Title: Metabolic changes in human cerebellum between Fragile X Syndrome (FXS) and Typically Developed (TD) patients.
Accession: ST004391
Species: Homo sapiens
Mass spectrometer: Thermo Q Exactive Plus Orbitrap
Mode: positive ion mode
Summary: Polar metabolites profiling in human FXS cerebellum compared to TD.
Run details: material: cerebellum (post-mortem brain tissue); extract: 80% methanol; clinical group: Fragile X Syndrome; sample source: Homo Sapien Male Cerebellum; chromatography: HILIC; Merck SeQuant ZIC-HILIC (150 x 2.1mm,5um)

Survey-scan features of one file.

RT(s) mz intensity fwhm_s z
581 105.074 2.2e4 23 -
581 131.082 1.7e4 13 -
582 357.056 6.5e4 10 -
582 212.105 5.1e4 12 -
582 141.091 3.6e4 94 -
582 252.048 3.5e4 29 -
582 120.066 3.1e4 13 -
582 157.984 3.0e4 22 -
582 136.087 2.8e4 16 -
582 122.086 2.7e4 20 -
584 104.100 7.5e4 15 -
584 280.012 7.0e4 13 -
584 110.060 4.0e4 140 -
584 610.184 3.4e4 135 -
584 166.065 3.0e4 63 -
584 307.949 2.9e4 138 -
584 663.453 2.5e4 16 -
584 188.092 2.5e4 15 -
585 104.117 7.7e4 12 -
585 200.013 7.5e4 263 -
585 244.067 7.3e4 10 -
585 298.965 6.8e4 13 -
585 104.114 6.7e4 12 -
585 278.978 6.2e4 13 -
585 318.009 5.0e4 13 -
585 300.960 3.8e4 7 -
585 243.033 3.7e4 12 -
585 193.122 3.3e4 119 -
585 73.077 2.5e4 41 -
585 132.089 2.5e4 70 -
585 107.050 2.3e4 16 -
585 195.138 2.2e4 9 -
585 144.065 1.9e4 12 -
587 223.075 6.6e4 9 -
587 124.087 4.7e4 15 -
587 292.957 3.6e4 9 -
587 160.181 3.5e4 16 -
587 364.121 3.5e4 25 -
587 299.999 3.3e4 10 -
587 216.087 3.2e4 9 -
